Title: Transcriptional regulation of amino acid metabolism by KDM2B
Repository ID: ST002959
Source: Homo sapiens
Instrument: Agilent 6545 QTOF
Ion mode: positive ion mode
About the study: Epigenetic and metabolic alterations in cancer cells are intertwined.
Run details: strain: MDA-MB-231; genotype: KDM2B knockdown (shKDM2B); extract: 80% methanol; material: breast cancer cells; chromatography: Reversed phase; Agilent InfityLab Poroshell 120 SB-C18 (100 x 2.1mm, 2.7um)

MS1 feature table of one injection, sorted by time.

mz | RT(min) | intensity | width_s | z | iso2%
109.101 | 7.24 | 2.8e5 | 9 | - | -
240.086 | 7.24 | 2.8e5 | 24 | - | -
258.133 | 7.24 | 1.6e5 | 36 | - | -
459.254 | 7.25 | 2.6e5 | 4 | 1 | 14
138.091 | 7.25 | 2.1e5 | 52 | - | -
130.159 | 7.25 | 1.6e5 | 10 | - | -
254.102 | 7.26 | 4.9e5 | 4 | - | -
136.075 | 7.26 | 3.9e5 | 4 | - | -
561.689 | 7.26 | 1.6e5 | 5 | - | -
587.234 | 7.27 | 3.1e5 | 5 | 1 | -
183.101 | 7.27 | 2.4e5 | 212 | - | -
561.488 | 7.29 | 1.5e5 | 6 | - | -
243.133 | 7.30 | 6.9e5 | 4 | - | -
143.106 | 7.30 | 2.1e5 | 19 | - | -
561.288 | 7.30 | 2.0e5 | 7 | - | -
508.774 | 7.31 | 1.9e5 | 6 | 2 | -
341.116 | 7.31 | 1.9e5 | 4 | - | -
678.029 | 7.31 | 1.6e5 | 5 | 3 | -
509.024 | 7.31 | 1.5e5 | 6 | - | -
166.086 | 7.32 | 2.4e5 | 388 | - | -
314.709 | 7.36 | 1.1e6 | 4 | 2 | -
279.170 | 7.36 | 4.2e5 | 4 | 1 | -
240.122 | 7.36 | 1.8e5 | 4 | - | -
523.280 | 7.36 | 1.6e5 | 5 | - | -
127.039 | 7.37 | 3.1e5 | 76 | - | -
103.131 | 7.37 | 2.3e5 | 75 | - | -
344.715 | 7.37 | 2.2e5 | 5 | 2 | -
113.096 | 7.37 | 1.7e5 | 5 | - | -
325.085 | 7.37 | 1.5e5 | 4 | - | -
523.028 | 7.37 | 1.5e5 | 4 | 2 | -
307.131 | 7.38 | 5.9e5 | 5 | 1 | -
201.147 | 7.38 | 2.5e5 | 4 | 2 | -
415.734 | 7.41 | 1.7e5 | 4 | 1 | -
294.190 | 7.42 | 6.3e5 | 77 | - | -
175.985 | 7.42 | 5.2e5 | 216 | - | -
402.232 | 7.42 | 4.0e5 | 4 | 1 | -
194.007 | 7.42 | 2.4e5 | 144 | - | -
316.175 | 7.42 | 2.3e5 | 46 | - | -
371.227 | 7.43 | 1.1e6 | 5 | 1 | -
416.285 | 7.43 | 5.3e5 | 5 | 1 | -
432.260 | 7.43 | 3.1e5 | 5 | - | -
685.710 | 7.44 | 3.3e5 | 4 | 3 | -
462.930 | 7.44 | 1.5e5 | 5 | 3 | -
136.061 | 7.45 | 3.2e5 | 159 | - | -
513.012 | 7.45 | 2.1e5 | 4 | - | -
512.762 | 7.47 | 1.5e5 | 5 | 2 | -
376.232 | 7.48 | 6.9e5 | 14 | - | -
348.201 | 7.48 | 6.1e5 | 16 | - | -
583.750 | 7.48 | 1.9e5 | 4 | 2 | -
377.145 | 7.50 | 4.4e5 | 4 | - | -
320.590 | 7.50 | 1.9e5 | 5 | 2 | -
719.885 | 7.51 | 2.7e5 | 4 | 2 | -
578.801 | 7.53 | 1.5e5 | 2 | - | -
924.679 | 7.54 | 1.0e6 | 4 | 1 | -
924.879 | 7.54 | 9.7e5 | 4 | - | -
770.733 | 7.54 | 7.5e5 | 5 | - | -
924.477 | 7.54 | 6.9e5 | 5 | 1 | -
770.566 | 7.54 | 6.7e5 | 4 | 3 | -
660.771 | 7.54 | 6.6e5 | 4 | - | -
925.080 | 7.54 | 6.2e5 | 5 | - | -
660.916 | 7.54 | 5.0e5 | 5 | - | -
771.068 | 7.54 | 4.7e5 | 5 | - | -
578.301 | 7.54 | 4.6e5 | 4 | - | -
578.427 | 7.54 | 4.4e5 | 4 | - | -
660.630 | 7.54 | 4.3e5 | 5 | - | -
924.274 | 7.54 | 4.1e5 | 5 | 1 | -
1155.597 | 7.54 | 3.8e5 | 4 | 1 | -
578.175 | 7.54 | 3.6e5 | 4 | 2 | -
114.066 | 7.54 | 3.0e5 | 5 | - | -
578.551 | 7.54 | 2.6e5 | 4 | - | -
770.398 | 7.54 | 2.5e5 | 4 | 1 | -
341.115 | 7.54 | 2.5e5 | 4 | - | -
982.700 | 7.54 | 2.3e5 | 5 | - | -
1155.346 | 7.54 | 2.3e5 | 6 | 2 | -
983.102 | 7.54 | 2.2e5 | 4 | - | -
1156.094 | 7.54 | 1.9e5 | 6 | - | -
982.898 | 7.54 | 1.8e5 | 6 | - | -
982.498 | 7.54 | 1.8e5 | 4 | 1 | -
660.485 | 7.54 | 1.7e5 | 5 | 1 | -
819.085 | 7.54 | 1.7e5 | 5 | 3 | -
256.035 | 7.54 | 1.7e5 | 4 | - | -
594.307 | 7.55 | 1.5e6 | 5 | - | -
949.886 | 7.55 | 1.4e6 | 5 | - | -
1187.612 | 7.55 | 1.3e6 | 5 | 1 | -
594.184 | 7.55 | 1.2e6 | 5 | 2 | -
594.558 | 7.55 | 1.2e6 | 4 | - | -
679.497 | 7.55 | 1.1e6 | 5 | - | -
1187.360 | 7.55 | 9.4e5 | 5 | 2 | -
1188.110 | 7.55 | 7.7e5 | 5 | 1 | -
1187.108 | 7.55 | 4.4e5 | 5 | - | -
661.057 | 7.55 | 3.8e5 | 4 | - | -
272.148 | 7.55 | 3.6e5 | 32 | - | -
86.060 | 7.55 | 2.9e5 | 73 | - | -
300.180 | 7.55 | 2.8e5 | 53 | 1 | -
661.202 | 7.55 | 2.3e5 | 6 | - | -
101.060 | 7.55 | 2.3e5 | 152 | - | -
145.049 | 7.55 | 1.7e5 | 108 | - | -
594.434 | 7.56 | 1.4e6 | 5 | - | -
791.741 | 7.56 | 1.2e6 | 4 | 1 | -
678.779 | 7.56 | 8.1e5 | 6 | 1 | -
